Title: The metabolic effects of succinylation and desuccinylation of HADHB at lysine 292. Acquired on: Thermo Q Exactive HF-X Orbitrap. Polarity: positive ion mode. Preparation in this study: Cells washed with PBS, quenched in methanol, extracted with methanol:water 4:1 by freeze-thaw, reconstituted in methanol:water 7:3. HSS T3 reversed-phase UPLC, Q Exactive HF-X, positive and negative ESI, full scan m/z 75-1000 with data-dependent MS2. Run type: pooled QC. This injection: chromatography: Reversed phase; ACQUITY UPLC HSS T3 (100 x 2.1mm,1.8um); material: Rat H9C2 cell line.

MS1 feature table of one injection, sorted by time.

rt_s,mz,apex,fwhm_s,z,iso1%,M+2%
122,230.6426,1.7e6,6,-,-,-
122,307.5146,1.5e6,4,-,-,-
122,362.0582,1.1e6,8,-,-,-
122,164.0300,8.2e5,8,-,-,-
122,224.0912,7.8e5,12,-,-,-
123,305.1831,2.2e6,7,3,66,-
123,194.0379,2.0e6,4,-,-,-
123,223.1073,1.6e6,15,-,-,-
123,223.6336,1.5e6,4,-,-,-
123,245.0959,1.3e6,10,-,-,-
124,392.2095,3.3e6,5,2,49,-
124,206.1332,1.2e6,5,-,-,-
124,332.9315,1.1e6,7,-,-,-
124,228.1289,7.3e5,4,-,-,-
125,247.1286,2.9e6,13,-,-,-
125,317.1146,1.0e6,16,-,-,-
125,187.0949,1.7e6,13,-,-,-
125,282.1471,9.1e5,4,-,-,-
125,350.9865,8.0e5,10,-,-,-
126,292.1026,2.4e6,7,-,-,-
126,309.6634,2.3e6,5,-,-,-
126,578.3024,1.7e6,6,-,-,-
126,252.9970,9.1e5,7,-,-,-
126,543.1898,7.7e5,5,-,-,-
126,131.0537,7.3e5,19,-,-,-
127,516.2282,6.2e6,6,2,57,-
127,391.2317,4.6e6,4,2,35,-
127,274.0917,3.8e6,6,-,-,-
127,128.1433,3.5e6,39,-,-,-
127,316.8362,1.5e6,4,-,-,-
127,407.2271,1.4e6,4,-,-,-
127,354.5357,1.4e6,4,-,-,-
127,233.1497,1.3e6,6,-,-,-
128,392.1471,3.4e6,8,-,-,-
128,336.5134,1.8e6,6,-,-,-
128,740.3547,1.6e6,7,-,-,-
128,260.4809,1.4e6,3,-,-,-
128,287.5853,1.3e6,7,-,-,-
128,186.1366,1.1e6,7,-,-,-
128,426.2495,1.1e6,4,-,-,-
128,593.1570,7.7e5,4,-,-,-
128,203.1390,3.7e6,8,-,-,-
128,716.3045,3.2e6,5,-,-,-
128,267.1343,1.4e6,4,-,-,-
128,237.1233,1.4e6,7,-,-,-
128,219.1744,9.2e5,22,-,-,-
128,206.0403,9.2e5,25,-,-,-
128,612.1813,8.6e5,18,-,-,-
129,539.2903,2.3e6,4,3,90,-
129,346.5439,2.2e6,4,-,-,-
129,258.6632,1.6e6,6,-,-,-
129,279.1965,1.5e6,5,-,-,-
129,300.6711,1.5e6,5,-,-,-
129,282.1189,1.0e6,4,-,-,-
129,472.1562,1.0e6,5,-,-,-
129,169.0857,9.6e5,8,-,-,-
130,504.2653,2.0e6,6,-,-,-
130,223.0208,2.0e6,7,-,-,-
130,419.7424,1.4e6,3,-,-,-
130,197.4599,1.1e6,4,-,-,-
130,98.9885,9.3e5,3,-,-,-
130,102.1197,8.6e5,4,-,-,-
130,425.9993,8.3e5,5,-,-,-
131,94.0456,4.2e6,25,-,-,-
131,82.5376,1.6e6,20,-,-,-
131,96.9223,1.0e6,28,-,-,-
131,229.1548,4.8e6,13,-,-,-
131,265.1708,4.2e6,6,-,-,-
131,146.0812,3.2e6,18,-,-,-
131,114.0554,2.7e6,49,-,-,-
131,168.0637,1.9e6,12,-,-,-
131,94.1040,1.7e6,46,-,-,-
131,254.4853,1.4e6,4,-,-,-
131,111.0919,1.1e6,25,-,-,-
131,195.1744,1.0e6,8,-,-,-
131,206.9916,8.3e5,11,-,-,-
132,111.0444,2.6e6,11,-,-,-
132,274.1751,2.1e6,5,-,-,-
132,231.1039,1.6e6,4,-,-,-
132,297.0824,1.6e6,9,-,-,-
132,429.2400,1.3e6,15,-,-,-
133,173.0789,8.5e6,7,-,-,-
133,137.1127,8.2e6,5,-,-,-
133,149.1123,7.7e6,5,-,-,-
133,254.0923,4.5e6,5,-,-,-
133,233.6362,3.5e6,4,-,-,-
133,190.0837,2.9e6,6,-,-,-
133,279.6854,2.3e6,5,-,-,-
133,164.1007,2.2e6,4,-,-,-
133,295.1647,1.9e6,7,-,-,-
133,95.0798,1.6e6,4,-,-,-
133,439.7174,1.4e6,6,-,-,-
133,98.0606,1.3e6,26,-,-,-
133,251.0468,1.1e6,25,-,-,-
134,419.2490,9.0e6,4,1,24,-
134,98.5125,8.7e6,141,-,-,-
134,149.0785,8.5e6,6,-,-,-
134,147.0989,8.3e6,5,-,-,-
134,123.0970,6.4e6,6,-,-,-
134,121.0838,6.3e6,6,-,-,-
134,174.0846,5.3e6,6,-,-,-
134,130.0650,5.2e6,10,-,-,-
134,270.1356,4.8e6,5,-,-,-
134,115.0547,2.8e6,6,-,-,-
134,536.2979,2.3e6,7,-,-,-
134,85.5909,1.6e6,49,-,-,-
134,251.0001,1.5e6,11,-,-,-
134,94.0736,1.5e6,8,-,-,-
134,120.0764,1.3e6,18,-,-,-
134,157.0838,5.9e6,11,-,-,-
134,143.0732,5.6e6,5,-,-,-
134,160.0756,3.0e6,5,-,-,-
134,134.0904,2.9e6,7,-,-,-
134,208.1163,2.7e6,6,-,-,-
134,133.0842,2.6e6,5,-,-,-
134,467.2713,1.6e6,5,-,-,-
134,108.0449,1.5e6,96,-,-,-
134,162.1107,1.5e6,7,-,-,-
134,98.9806,1.4e6,7,-,-,-
134,169.1338,1.2e6,9,-,-,-
135,117.0576,4.1e6,10,-,-,-
135,142.0652,4.1e6,4,-,-,-
135,376.5509,4.1e6,3,-,-,-
135,249.0607,3.3e6,7,-,-,-
135,350.7047,2.4e6,7,-,-,-
135,350.9550,1.5e6,6,-,-,-
135,99.5316,1.5e6,8,-,-,-
135,153.0344,1.1e6,12,-,-,-
136,80.0500,9.4e6,79,-,-,-
136,217.4621,2.9e6,4,-,-,-
136,302.1448,1.4e6,50,-,-,-
136,419.3158,1.3e6,28,-,-,-
136,201.0888,9.9e5,32,-,-,-
137,100.0399,1.1e6,70,-,-,-
137,135.1170,9.3e5,29,-,-,-
137,484.7443,5.6e6,4,2,52,-
137,401.2515,2.9e6,4,-,-,-
137,327.5109,1.8e6,15,-,-,-
137,247.1655,1.3e6,3,-,-,-
137,191.1046,8.8e5,11,-,-,-
138,112.0762,2.8e6,8,-,-,-
138,201.0725,2.5e6,7,-,-,-
138,187.0946,1.7e6,4,-,-,-
138,213.9832,1.1e6,4,-,-,-
138,106.0504,1.0e6,91,-,-,-
138,343.1979,9.6e5,5,-,-,-
138,98.9880,7.5e5,5,-,-,-
139,231.1699,9.7e6,6,-,-,-
139,566.6910,9.3e6,6,-,-,-
139,708.3566,7.6e6,5,2,48,-
139,567.2907,7.1e6,5,-,-,-
139,410.1060,6.9e6,7,1,21,-
139,233.0587,1.6e6,16,-,-,-
139,529.7783,1.3e6,4,-,-,-
139,103.0589,1.1e6,54,-,-,-
139,85.0653,1.1e6,18,-,-,-
139,171.1380,1.0e6,36,-,-,-
139,82.0656,8.9e5,31,-,-,-
140,708.1066,6.1e6,5,2,101,-
140,529.2751,4.6e6,4,-,-,-
140,529.0264,3.1e6,4,2,97,-
140,567.4877,3.1e6,7,-,-,-
140,137.0152,2.8e6,5,-,-,-
140,142.0863,1.5e6,10,-,-,-
140,124.0395,1.2e6,63,-,-,-
140,187.0646,9.1e5,32,-,-,-
140,263.1414,8.3e5,4,-,-,-
140,91.0548,6.6e6,11,-,-,-
140,84.0450,5.8e6,24,-,-,-
140,141.0103,4.9e6,5,-,-,-
140,277.1047,4.4e6,5,-,-,-
140,564.2936,3.1e6,4,2,70,-
140,244.0119,2.6e6,6,-,-,-
140,241.0739,2.0e6,4,-,-,-
140,272.1776,1.8e6,3,-,-,-
140,222.0294,1.7e6,4,-,-,-
140,143.0071,1.5e6,5,-,-,-
140,281.1129,1.3e6,7,-,-,-
140,611.1825,1.2e6,31,-,-,-
140,139.0123,1.1e6,4,-,-,-
140,85.0848,1.0e6,15,-,-,-
140,181.9927,9.9e5,28,-,-,-
140,246.0087,9.8e5,4,-,-,-
140,155.0394,9.6e5,4,-,-,-
140,127.1232,9.2e5,29,-,-,-
140,226.0973,8.8e5,32,-,-,-
140,537.1653,8.7e5,30,-,-,-
140,134.0450,8.7e5,21,-,-,-
140,131.0533,8.5e5,194,-,-,-
140,330.0085,7.9e5,5,-,-,-
140,138.0549,7.6e5,32,-,-,-
140,145.1334,7.6e5,27,-,-,-
141,181.1222,1.1e6,9,-,-,-
141,177.1638,1.0e6,20,-,-,-
141,83.0861,1.0e6,33,-,-,-
141,152.9948,9.8e5,83,-,-,-
141,155.0704,9.3e5,28,-,-,-
141,102.0383,8.2e5,5,-,-,-
142,81.5211,5.7e6,281,-,-,-
142,320.1667,3.7e6,5,-,-,-
